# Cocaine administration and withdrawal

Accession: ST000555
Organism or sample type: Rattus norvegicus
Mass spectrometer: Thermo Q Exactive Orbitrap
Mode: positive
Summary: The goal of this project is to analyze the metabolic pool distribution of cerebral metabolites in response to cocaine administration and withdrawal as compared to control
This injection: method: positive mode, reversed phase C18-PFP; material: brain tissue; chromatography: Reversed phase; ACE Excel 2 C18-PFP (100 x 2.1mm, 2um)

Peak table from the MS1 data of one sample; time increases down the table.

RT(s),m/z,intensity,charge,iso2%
151,703.6,3.9e5,1,-
152,227.2,3.6e5,1,-
152,197.1,8.3e5,-,-
152,198.1,2.6e5,-,-
153,598.1,2.0e5,-,-
153,416.1,7.8e5,1,8
153,359.2,2.9e5,-,-
154,169.2,8.3e6,-,-
154,186.0,3.4e6,1,4
154,170.2,2.0e6,1,-
154,337.9,5.1e5,1,-
154,360.0,2.8e5,1,-
154,447.6,2.5e5,1,-
154,191.2,2.0e5,-,-
154,590.9,1.8e5,-,-
154,168.2,1.7e6,-,-
154,336.8,1.1e6,-,-
154,432.5,2.2e5,1,-
154,353.8,1.5e5,1,-
154,446.8,1.4e5,-,-
155,573.9,1.3e5,1,27
155,353.0,3.3e5,-,-
155,352.2,1.9e5,-,-
155,261.2,1.7e5,1,-
156,185.1,6.4e6,-,-
156,368.8,2.7e6,1,4
156,368.1,8.4e5,-,-
156,385.5,3.9e5,1,-
156,390.9,2.4e5,1,14
156,201.9,1.2e6,1,-
157,194.2,1.3e5,-,-
157,585.4,1.3e5,-,-
157,947.6,1.3e5,1,-
158,566.9,1.6e5,-,-
158,415.0,1.5e5,-,-
158,415.7,8.6e5,1,3
158,357.0,4.9e5,1,-
159,401.8,9.3e5,1,-
159,102.2,4.0e5,-,-
159,414.0,1.4e5,-,-
159,569.0,5.2e5,-,-
159,235.2,5.1e5,1,3
159,344.2,5.0e5,1,5
159,569.5,2.1e5,-,-
160,627.8,1.4e5,1,-
161,190.1,2.7e5,1,8
161,564.0,5.1e5,-,-
162,751.5,1.6e5,1,-
162,95.6,1.3e5,-,-
162,251.1,1.7e5,1,8
162,268.0,1.7e5,1,15
162,302.3,1.5e5,1,8
163,449.8,1.8e5,1,-
163,699.0,2.0e5,-,-
164,200.1,4.5e7,1,27
164,362.0,3.2e6,1,-
164,364.0,1.2e6,1,4
164,398.7,1.1e6,1,-
164,400.7,8.9e5,1,19
164,398.2,2.4e5,-,-
164,401.6,1.5e5,-,-
164,347.9,1.5e5,1,-
164,931.4,1.4e5,1,-
165,656.6,2.5e6,-,-
165,525.5,1.1e6,1,2
165,874.9,1.1e6,1,9
165,655.9,1.5e5,-,-
165,670.0,2.8e5,1,-
166,502.9,3.5e5,-,-
167,550.3,1.8e5,-,-
167,238.1,1.5e5,1,-
167,539.1,6.0e5,1,-
167,245.1,2.7e5,1,-
168,563.6,1.6e5,-,-
168,742.9,1.4e5,1,-
168,740.0,7.6e5,1,4
168,985.9,1.8e5,1,-
169,970.0,2.8e5,-,-
169,654.9,1.3e5,1,-
169,388.2,4.7e5,1,4
169,970.6,3.0e5,1,-
169,808.7,1.5e5,-,-
170,149.1,1.4e5,-,-
170,509.9,3.4e5,1,5
170,673.2,1.8e5,-,-
170,166.1,2.4e5,-,-
172,574.0,1.7e5,-,-
172,846.2,1.6e5,1,-
172,594.8,1.3e5,-,-
172,377.2,4.5e6,1,3
172,752.6,2.8e5,1,-
172,860.8,1.5e5,-,-
173,789.6,1.0e6,-,-
173,474.2,4.1e5,1,-
173,506.4,2.4e5,-,-
173,570.6,1.6e5,1,-
173,674.7,1.3e5,-,-
174,592.5,2.4e6,-,-
174,793.1,4.0e5,-,-
174,95.9,2.7e5,-,-
174,236.0,1.8e5,-,-
174,973.0,5.5e5,-,-
174,634.9,4.4e5,-,-
174,811.1,3.7e5,1,-
174,793.3,3.6e5,-,-
174,666.9,1.6e5,1,-
174,624.7,1.8e5,-,-
175,810.9,3.2e5,1,-
175,818.6,2.6e6,-,-
175,655.0,2.2e6,-,-
175,675.8,5.6e5,-,-
175,546.1,4.3e5,-,-
175,541.1,2.5e5,-,-
176,642.3,2.8e5,1,9
176,900.6,2.7e5,1,-
176,540.9,2.3e5,-,-
176,818.0,6.2e5,-,-
176,642.0,2.9e5,1,9
176,855.5,1.9e5,1,-
176,244.0,1.1e7,1,-
176,246.0,9.9e6,1,1
176,488.6,3.2e5,-,-
176,490.7,1.5e5,-,-
176,585.3,1.5e5,-,-
176,486.7,1.4e5,-,-
176,750.0,1.3e5,-,-
177,96.0,2.5e5,-,-
177,799.8,1.7e5,-,-
177,440.9,1.5e5,-,-
177,439.8,1.5e5,-,-
177,877.6,2.2e6,-,-
177,585.6,5.0e5,-,-
177,197.1,2.5e5,-,-
177,972.4,1.6e5,1,-
177,647.4,1.5e5,-,-
177,923.3,1.3e5,-,-
178,702.4,2.3e6,-,-
178,196.0,3.5e5,-,-
178,648.6,2.1e5,-,-
178,799.0,1.2e6,-,-
178,432.2,5.0e5,1,-
178,479.8,4.4e5,1,4
178,598.9,3.6e5,-,-
178,612.7,2.0e5,-,-
178,876.9,1.8e5,-,-
178,816.5,1.4e5,1,-
178,599.6,2.9e6,-,-
179,638.6,3.2e5,-,-
179,798.4,3.2e5,-,-
179,591.6,1.7e5,-,-
179,723.7,1.5e5,1,17
179,722.4,1.3e5,-,-
179,601.1,1.3e5,1,-
179,591.9,1.3e5,1,25
180,683.0,8.5e5,1,4
180,708.6,3.7e5,-,-
180,682.8,8.1e5,-,-
180,709.1,8.0e5,-,-
180,546.5,3.5e5,-,-
180,531.9,3.2e5,-,-
180,909.8,2.6e5,1,-
181,596.1,1.6e6,-,-
181,477.0,3.1e5,1,-
181,971.5,1.4e5,-,-
181,794.3,7.3e5,1,-
181,583.6,2.6e5,-,-
181,786.7,2.3e5,1,-
181,590.3,2.1e5,-,-
182,214.1,2.6e5,1,-
182,558.2,4.9e5,1,-
182,543.6,1.5e5,-,-
182,786.2,1.4e5,-,-
182,603.8,9.8e5,-,-
182,743.9,5.6e5,-,-
182,237.1,2.6e5,1,12
182,905.3,1.9e5,1,-
183,754.5,2.0e6,-,-
183,673.6,1.6e5,-,-
183,767.6,6.1e5,1,8
183,959.0,2.7e5,-,-
183,639.8,2.6e5,-,-
184,771.0,1.8e6,-,-
184,617.0,4.0e5,-,-
184,641.4,1.5e5,1,21
184,854.8,1.3e5,-,-
184,719.7,1.7e5,-,-
185,589.1,2.6e5,-,-
185,742.0,2.3e5,-,-
185,616.6,1.5e5,-,-
185,476.3,5.1e5,1,-
185,736.1,4.9e5,-,-
185,770.5,2.6e5,-,-
185,980.9,2.1e5,-,-
186,761.5,2.1e6,-,-
186,609.4,1.0e6,-,-
187,813.6,1.1e6,-,-
187,651.1,2.8e5,1,9
187,760.9,2.0e5,-,-
187,586.3,1.5e5,-,-
187,828.7,1.5e5,1,20
187,732.7,3.7e5,-,-
188,160.1,4.3e5,1,-
188,376.1,2.2e5,1,-
188,684.3,3.5e5,1,-
188,662.5,3.5e5,1,-
188,855.2,3.0e5,1,-
188,824.2,2.1e5,1,-
188,726.8,1.5e5,-,-
188,234.1,3.0e6,1,2
188,267.1,7.3e5,1,8
188,139.2,6.5e5,1,-
188,606.6,4.7e5,-,-
188,810.9,3.6e5,1,-
188,727.2,2.0e5,1,-
188,823.5,1.6e5,-,-
188,649.1,1.6e5,-,-
188,170.9,1.3e5,-,-
189,217.2,1.8e6,1,2
189,758.0,1.0e6,-,-
189,449.6,2.3e5,1,5
189,239.1,2.2e5,1,-
189,752.4,2.1e5,1,-
190,716.2,4.2e5,-,-
190,894.9,3.9e5,1,-
190,752.7,1.8e5,1,27
190,751.9,1.5e5,-,-
190,757.0,1.3e5,-,-
190,716.8,2.0e5,1,-
191,720.2,4.3e5,-,-
191,959.6,2.4e5,1,-
192,520.3,3.7e5,1,7
193,721.9,4.7e5,-,-
193,902.1,3.8e5,-,-
193,601.7,1.7e5,1,-
194,762.9,1.9e5,1,-
194,719.1,3.1e5,-,-
194,898.5,2.7e5,-,-
195,994.5,2.8e5,-,-
196,995.0,4.3e5,1,6
196,791.3,3.0e5,-,-
196,633.0,1.8e5,-,-
197,741.0,2.5e5,-,-
198,192.1,1.6e5,1,-
198,564.3,2.6e5,1,7
198,638.8,2.0e5,-,-
199,798.1,3.1e5,-,-
199,753.0,1.6e5,1,-
201,151.2,1.9e6,1,-
201,924.6,1.3e5,1,-
201,150.2,1.7e5,-,-
203,95.8,3.9e5,-,-
203,608.3,2.3e5,1,11
203,313.2,1.4e5,-,-
204,817.7,1.5e5,-,-
205,184.1,1.4e5,-,-
206,470.0,5.6e5,1,-
206,453.4,3.5e5,1,5
206,247.2,2.5e5,1,-
207,475.4,1.6e5,1,-
207,263.9,1.6e5,1,-
208,130.3,1.5e5,-,-
208,850.0,2.5e5,1,5
208,335.2,1.9e5,1,-
208,652.3,1.5e5,1,18
208,708.5,1.4e5,-,-
209,166.2,1.3e5,-,-
210,182.2,2.7e6,1,-
210,199.0,2.3e6,1,-
210,360.7,9.4e5,-,-
210,377.0,4.9e5,-,-
210,378.8,3.4e5,1,-
210,737.8,2.5e5,-,-
210,204.2,2.2e5,-,-
210,595.9,2.2e5,-,-
210,383.9,2.0e5,1,11
210,359.8,1.7e5,-,-
210,597.8,1.5e5,-,-
210,181.2,9.4e6,-,-
210,198.0,8.0e6,-,-
210,180.3,1.5e6,-,-
210,203.1,7.0e5,-,-
210,377.7,6.4e5,-,-
210,361.8,4.6e5,-,-
210,135.2,4.0e5,-,-
210,382.8,3.7e5,-,-
210,595.0,2.5e5,-,-
210,596.8,2.1e5,-,-
210,376.5,1.5e5,-,-
211,594.0,1.8e5,-,-
213,357.3,2.9e5,-,-
213,389.3,1.4e5,-,-
217,379.3,3.3e5,-,-
217,828.8,1.9e5,1,-
217,920.7,1.6e5,1,10
218,95.6,1.5e5,-,-
221,401.3,2.5e5,1,-
221,95.9,3.4e5,-,-
221,280.2,2.4e5,1,-
222,901.6,1.3e5,1,13
223,96.8,2.3e6,-,-
224,151.2,1.4e6,1,-
224,181.9,5.4e5,-,-
224,168.1,2.4e5,-,-
224,182.9,1.7e5,-,-
224,150.2,6.3e6,-,-
224,299.0,7.8e5,-,-
224,167.1,6.9e5,-,-
224,300.0,3.9e5,1,7
224,298.2,3.4e5,-,-
224,423.4,2.3e5,1,-
224,172.1,2.0e5,-,-
224,166.3,1.8e5,-,-
224,414.8,1.4e5,-,-
224,394.6,1.3e5,-,-
224,429.9,1.3e5,1,27
224,149.4,5.3e5,-,-
225,378.0,1.5e5,-,-
226,180.1,7.5e5,-,-
226,163.2,2.3e5,-,-
227,445.4,3.3e5,1,-
228,897.0,1.6e5,-,-
228,883.5,1.4e5,1,-
228,899.2,1.4e5,1,-
229,243.1,3.8e5,1,6
229,171.2,2.1e6,1,-
229,340.9,1.8e5,1,-
230,467.4,3.8e5,1,-
232,95.9,3.3e5,-,-
233,321.1,1.6e5,1,18
233,318.9,9.8e5,-,-
233,603.0,7.1e5,-,-
233,301.2,6.7e5,-,-
233,604.0,5.8e5,-,-
233,302.2,4.5e5,1,8
233,320.0,4.3e5,-,-
233,489.3,2.3e5,-,-
233,318.0,1.8e5,-,-
233,324.3,1.4e5,-,-
234,302.1,2.9e5,-,-
234,300.3,1.6e5,-,-
234,196.0,3.5e5,-,-
236,511.3,2.1e5,-,-
237,212.0,2.3e5,-,-
238,306.2,1.4e5,1,-
238,533.4,2.8e5,-,-
238,147.1,1.4e5,-,-
239,220.1,1.3e5,1,-
241,366.3,8.6e5,1,5
241,555.5,3.1e5,1,-
242,577.3,1.5e5,-,-
243,96.0,4.3e5,-,-
244,599.4,1.3e5,-,-
246,95.5,1.5e5,-,-
247,621.5,1.9e5,1,-
247,139.2,3.7e5,1,-
248,212.0,8.2e5,1,4
248,846.5,2.5e5,-,-
248,195.2,2.4e5,-,-
248,840.7,1.8e5,1,-
248,211.4,1.5e5,-,-
248,908.3,2.9e5,-,-
248,909.2,2.8e5,1,-
248,643.6,1.8e5,1,-
248,435.2,1.4e5,-,-
248,873.6,1.3e5,1,-
249,873.8,1.6e5,1,-
250,449.8,1.4e5,-,-
251,811.2,1.4e5,-,-
252,464.5,1.6e5,-,-
252,811.8,1.6e5,-,-
253,932.1,1.8e5,-,-
253,870.7,1.7e5,1,-
253,937.9,1.6e5,-,-
254,932.8,7.6e5,1,4
254,479.1,1.5e5,-,-
254,933.4,2.5e5,1,-
255,999.4,2.4e5,-,-
255,493.9,2.2e5,-,-
256,508.6,2.3e5,-,-
257,917.0,1.9e5,1,-
258,523.2,2.5e5,-,-
258,972.2,2.0e5,-,-
258,977.4,1.7e5,1,-
258,966.3,1.6e5,1,15
259,538.0,3.1e5,-,-
259,198.1,2.1e5,-,-
260,552.6,3.2e5,-,-
262,567.4,2.6e5,-,-
264,596.6,1.8e5,-,-
264,976.6,1.4e5,1,-
264,982.5,1.3e5,1,29
266,95.8,2.6e5,-,-
266,626.0,1.5e5,-,-
266,186.2,2.1e5,-,-
270,865.9,2.2e5,1,-
270,871.3,1.3e5,1,-
270,803.4,1.3e5,1,-
270,242.0,2.4e6,1,5
270,256.2,4.7e5,-,-
271,225.2,8.5e5,-,-
